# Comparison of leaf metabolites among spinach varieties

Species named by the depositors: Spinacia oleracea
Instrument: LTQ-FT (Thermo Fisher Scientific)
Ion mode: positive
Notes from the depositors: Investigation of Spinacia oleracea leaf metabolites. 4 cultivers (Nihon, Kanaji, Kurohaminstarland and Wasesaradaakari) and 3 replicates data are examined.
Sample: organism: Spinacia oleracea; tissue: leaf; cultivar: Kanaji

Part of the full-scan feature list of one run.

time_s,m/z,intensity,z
1310,969.242,1.6e4,-
1310,498.314,1.5e4,-
1313,540.946,3.6e4,-
1315,541.281,9.8e3,-
1315,811.379,6.9e3,-
1318,143.118,1.0e4,-
1318,188.018,5.2e3,-
1320,379.038,3.6e4,-
1320,142.097,3.3e4,-
1320,249.206,2.2e4,-
1320,451.163,2.0e4,-
1320,612.208,1.9e4,-
1320,394.331,9.3e3,-
1322,489.622,4.0e4,2
1322,489.628,3.5e4,-
1322,501.124,2.1e4,-
1322,980.324,2.0e4,-
1324,491.300,1.3e4,-
1324,610.211,1.3e4,-
1327,142.097,3.3e4,-
1327,609.264,1.8e4,-
1327,841.386,1.3e4,-
1329,932.318,1.3e4,-
1329,188.019,8.0e3,-
1331,520.275,3.9e4,-
1331,224.185,2.1e4,-
1331,376.042,1.9e4,-
1333,536.212,3.9e4,-
1333,181.122,3.2e4,-
1333,810.433,1.2e4,-
1335,495.121,2.2e4,-
1335,641.170,2.1e4,-
1337,609.217,4.0e4,-
1337,626.243,2.0e4,-
1337,803.235,1.2e4,-
1339,455.191,4.0e4,-
1339,615.214,3.7e4,-
1339,378.031,2.0e4,-
1339,810.897,1.0e4,-
1341,803.186,3.7e4,-
1341,235.179,2.4e4,-
1341,267.236,7.5e3,-
1343,457.198,9.5e3,-
1345,142.097,3.0e4,-
1347,188.019,9.0e3,-
1350,425.092,3.3e4,-
1350,619.202,1.6e4,-
1352,236.184,3.7e4,-
1352,633.238,2.8e4,-
1352,456.597,2.6e4,-
1352,677.135,1.6e4,-
1352,609.264,1.3e4,-
1357,519.207,3.6e4,-
1357,376.032,1.4e4,-
1357,473.202,1.2e4,-
1357,536.234,1.1e4,-
1359,470.356,7.0e3,-
1359,811.403,6.6e3,-
1361,950.336,4.9e4,-
1361,546.131,2.0e4,-
1361,239.211,8.0e3,-
1361,380.023,4.0e3,-
1363,294.596,2.5e4,-
1363,559.181,1.6e4,-
1365,827.406,3.9e4,-
1365,249.206,2.4e4,-
1365,1119.520,2.0e4,-
1365,394.329,1.0e4,-
1368,841.422,3.0e4,-
1368,680.777,2.7e4,-
1368,198.185,1.1e4,-
1368,143.118,7.5e3,-
1370,266.232,4.3e4,-
1370,1166.559,3.7e4,-
1372,839.370,4.3e4,1
1372,622.213,2.3e4,-
1372,626.226,5.0e3,-
1374,1018.449,1.5e4,-
1374,810.880,1.2e4,-
1376,469.353,1.8e4,-
1378,459.310,4.6e4,-
1378,266.232,4.1e4,-
1381,810.379,1.2e4,1
1383,541.281,1.1e4,-
1385,377.041,3.8e4,-
1385,431.190,3.7e4,-
1385,973.463,2.2e4,-
1388,827.406,4.4e4,1
1388,509.128,3.2e4,-
1390,592.202,3.7e4,-
1391,665.389,2.1e4,-
1391,810.933,6.8e3,-
1394,308.123,4.0e4,-
1394,236.184,3.1e4,-
1394,1495.709,1.4e4,-
1394,391.284,1.2e4,-
1396,1268.588,3.5e4,-
1396,763.292,2.4e4,-
1396,693.276,1.7e4,-
1396,610.211,1.2e4,-
1396,143.118,8.0e3,-
1396,304.641,7.8e3,-
1398,455.191,3.3e4,-
1398,581.188,3.0e4,-
1398,987.478,2.2e4,-
1398,841.422,2.0e4,-
1398,598.214,1.8e4,-
1398,378.031,1.7e4,-
1398,188.019,9.2e3,-
1400,1136.548,2.8e4,-
1400,291.092,2.7e4,-
1400,1119.460,1.5e4,-
1400,899.371,1.3e4,-
1400,198.185,7.8e3,-
1402,249.206,1.5e4,-
1409,540.946,3.7e4,-
1409,224.185,1.8e4,-
1413,663.266,2.2e4,-
1413,469.354,1.5e4,-
1413,143.118,8.7e3,-
1413,810.433,6.4e3,-
1416,463.605,3.5e4,-
1416,142.097,3.1e4,-
1416,423.604,2.7e4,-
1416,423.616,2.7e4,2
1416,423.608,2.1e4,-
1416,626.244,1.9e4,-
1416,249.206,1.7e4,-
1416,609.299,8.9e3,-
1416,611.216,5.9e3,-
1418,847.268,3.8e4,1
1418,236.184,3.3e4,-
1418,847.157,3.3e4,1
1418,376.042,2.0e4,-
1418,817.236,1.8e4,-
1421,770.265,2.0e4,-
1421,825.390,1.3e4,-
1421,987.443,1.2e4,-
1421,810.900,8.0e3,-
1423,249.206,1.8e4,-
1425,612.123,1.6e4,-
1427,788.276,3.8e4,1
1427,198.185,1.5e4,-
1427,653.634,9.9e3,-
1427,188.019,8.7e3,-
1427,378.043,7.9e3,-
1427,810.883,7.1e3,-
1429,266.232,4.6e4,-
1429,979.447,3.1e4,2
1429,250.552,2.0e4,-
1429,224.185,1.7e4,-
1429,378.558,1.5e4,-
1429,443.093,1.3e4,-
1429,475.043,1.0e4,-
1429,1103.702,8.9e3,-
1429,380.039,7.9e3,-
1434,142.097,2.9e4,-
1436,1015.199,4.0e4,1
1436,523.108,3.9e4,-
1436,677.134,3.8e4,-
1436,865.140,3.6e4,2
1436,485.107,3.3e4,-
1436,527.076,3.2e4,-
1436,339.071,2.6e4,-
1436,356.097,1.9e4,-
1436,1034.172,1.9e4,2
1436,394.325,9.1e3,-
1438,1370.287,2.1e4,1
1438,249.206,1.7e4,-
1438,1148.478,1.4e4,2
1440,266.232,4.8e4,-
1440,589.191,2.4e4,-
1440,653.300,1.4e4,-
1440,731.054,1.3e4,-
1440,1032.167,1.0e4,-
1440,207.159,6.3e3,-
1443,947.345,4.5e4,1
1443,655.150,2.9e4,-
1443,699.104,2.1e4,-
1443,1053.146,2.1e4,-
1443,527.578,2.0e4,-
1443,459.071,1.9e4,-
1443,464.050,1.5e4,-
1443,715.053,6.0e3,-
1445,394.325,9.8e3,-
1445,347.076,5.0e3,-
1448,224.185,1.8e4,-
1448,188.019,7.1e3,-
1450,817.219,1.5e4,-
1452,378.030,2.7e4,-
1454,533.128,4.0e4,-
1454,377.041,3.7e4,-
1454,810.398,1.2e4,-
1454,394.315,1.1e4,-
1454,610.210,7.7e3,-
1454,653.969,6.8e3,-
1456,455.352,4.8e4,-
1456,597.238,3.4e4,-
1456,825.391,1.7e4,-
1458,509.129,4.2e4,-
1458,611.287,2.1e4,-
1458,469.353,1.6e4,-
1458,612.208,1.2e4,-
1458,304.640,7.2e3,-
1463,261.548,2.0e4,-
1463,363.084,1.5e4,-
1463,1495.723,1.4e4,-
1465,1131.382,2.5e4,-
1465,523.077,1.5e4,-
1465,391.284,1.2e4,-
1466,1045.153,4.4e4,1
1466,523.080,3.5e4,-
1466,261.550,3.5e4,-
1466,1062.236,3.1e4,1
1466,1064.183,1.8e4,-
1466,382.029,1.3e4,-
1466,207.159,8.2e3,-
1468,542.082,4.4e4,2
1468,261.558,3.9e4,2
1468,261.556,3.4e4,2
1468,803.635,2.9e4,-
1468,249.206,1.6e4,-
1468,262.058,1.2e4,-
1470,266.232,4.0e4,-
1470,595.130,2.0e4,-
1470,1071.466,1.8e4,2
1470,394.317,1.5e4,-
1470,1132.387,1.5e4,-
1470,261.560,7.2e3,-
1472,236.184,3.4e4,-
1472,142.097,2.7e4,-
1472,224.185,1.4e4,-
1477,567.134,3.2e4,-
1477,198.185,1.2e4,-
1479,266.232,4.0e4,-
1479,1118.721,2.9e4,-
1479,469.353,1.5e4,-
1481,451.163,3.6e4,-
1483,468.189,2.2e4,-
1485,677.281,4.1e4,1
1485,666.260,3.3e4,-
1488,669.166,3.9e4,-
1488,649.233,3.1e4,-
1488,818.286,1.7e4,-
1489,469.353,2.0e4,-
1489,377.033,6.4e3,-
1489,380.023,5.0e3,-
1491,376.042,2.1e4,-
1491,810.399,1.4e4,-
1494,371.650,1.4e4,-
1494,695.292,1.2e4,-
1494,610.211,9.9e3,-
1496,696.325,3.7e4,-
1496,1358.592,3.2e4,-
1496,679.799,3.1e4,-
1496,339.644,3.1e4,2
1496,339.642,2.6e4,2
1496,339.653,2.4e4,-
1496,339.656,2.3e4,-
1496,224.185,1.6e4,-
1496,609.264,1.5e4,-
1496,609.299,8.4e3,-
1497,377.041,4.4e4,-
1497,381.035,1.7e4,-
1497,143.118,6.5e3,-
1499,142.097,2.7e4,-
1502,810.378,1.6e4,1
1502,188.019,7.5e3,-
1504,379.038,2.8e4,-
1505,266.232,4.6e4,-
1507,376.034,3.5e4,-
1507,507.124,1.0e4,-
1509,693.276,1.9e4,-
1509,581.150,1.5e4,-
1510,541.281,1.5e4,-
1510,637.860,1.1e4,-
1510,771.402,8.7e3,-
1512,811.918,2.3e4,-
1512,470.357,9.8e3,-
1512,607.264,7.5e3,-
1515,1119.725,2.2e4,-
1515,612.208,1.6e4,-
1517,1145.397,4.3e4,1
1517,268.557,3.5e4,2
1517,179.041,1.8e4,-
1517,143.118,9.3e3,-
1518,268.558,4.8e4,2
1518,142.097,3.3e4,-
1518,1111.187,2.7e4,1
1518,235.182,1.6e4,-
1518,382.029,1.4e4,-
1518,536.606,1.2e4,-
1518,394.338,1.1e4,-
1518,198.185,1.1e4,-
1520,268.564,4.8e4,2
1520,1090.267,3.2e4,1
1520,1078.976,2.3e4,-
1520,537.147,1.9e4,-
1520,536.623,1.6e4,-
1520,377.035,1.1e4,-
1520,394.331,1.1e4,-
1522,349.579,1.9e4,-
1525,659.270,2.9e4,-
1525,188.019,1.0e4,-
1525,638.059,8.8e3,-
1528,809.395,2.1e4,-
1528,693.276,1.4e4,-
1528,380.023,6.7e3,-
1532,810.899,1.8e4,-
1532,572.263,1.6e4,-
1536,347.076,6.5e3,-
1536,280.248,5.5e3,-
1537,469.353,2.1e4,-
1537,609.299,7.8e3,-
1537,811.380,6.9e3,-
1539,783.161,3.0e4,-
1539,811.918,2.6e4,-
1539,731.297,1.4e4,-
1539,810.433,9.2e3,2
1539,770.264,9.0e3,-
1542,391.284,8.9e3,-
1542,1120.723,7.8e3,-
1542,143.118,6.8e3,-
1544,266.232,4.0e4,-
1544,376.034,3.1e4,-
1544,249.206,1.9e4,-
1546,359.748,1.0e4,-
1549,850.364,2.1e4,-
1551,810.399,2.1e4,-
1551,224.185,1.4e4,-
1553,142.097,2.7e4,-
1553,378.042,7.4e3,-
1556,1119.521,2.4e4,-
1556,541.281,1.7e4,-
1556,189.018,6.2e3,-
1558,503.336,1.5e4,-
1560,825.426,1.4e4,-
1560,1495.721,1.3e4,-
1562,679.368,3.4e4,-
1564,609.264,1.5e4,-
1566,1128.591,9.7e3,-
1566,540.599,5.6e3,-
1569,377.041,3.6e4,-
1569,810.899,1.5e4,-
1569,1128.257,1.3e4,-
1569,415.197,1.1e4,-
1569,188.019,6.8e3,-
1571,236.184,3.5e4,-
1573,731.798,1.0e4,-
1573,1123.677,6.2e3,-
1576,1263.560,1.7e4,-
1578,249.206,1.9e4,-
1580,142.097,2.9e4,-
1585,672.780,4.5e4,2
1585,1119.520,4.1e4,1
1585,652.266,2.9e4,-
1585,1103.527,2.5e4,-
1585,142.098,2.4e4,-
1588,957.469,2.7e4,-
1588,679.343,8.5e3,-
1590,207.159,2.1e4,-
1592,807.345,4.0e4,1
1592,266.232,3.8e4,-
1592,661.358,1.7e4,-
1592,380.040,8.1e3,-
1594,987.479,4.3e4,1
1594,825.426,4.3e4,1
1594,1029.264,2.3e4,-
1594,810.433,7.2e3,-
1597,731.297,2.2e4,3
1597,627.114,2.0e4,-
1597,809.395,1.0e4,-
1600,469.353,1.2e4,-
1600,188.019,9.6e3,-
1602,377.041,4.4e4,-
1602,1028.928,2.0e4,-
1604,703.282,3.8e4,-
1606,1029.095,2.2e4,3
1606,649.394,1.2e4,-
1608,533.712,4.1e4,-
1608,266.232,3.6e4,-
1608,825.352,3.3e4,1
1608,236.184,3.1e4,-
1608,378.031,2.5e4,-
1608,249.206,2.0e4,-
1608,224.186,2.0e4,-
1608,609.299,5.7e3,-
1611,731.465,3.7e4,-
1611,142.097,3.5e4,-
1611,810.901,1.7e4,-
1611,612.208,1.6e4,-
1611,987.391,1.5e4,-
1614,957.469,2.3e4,1
1614,825.409,1.4e4,-
1614,394.337,9.9e3,-
1614,143.118,7.3e3,-
1616,198.185,9.3e3,-
1619,1129.366,2.2e4,-
1621,1041.121,4.6e4,-
1621,173.697,9.3e3,-
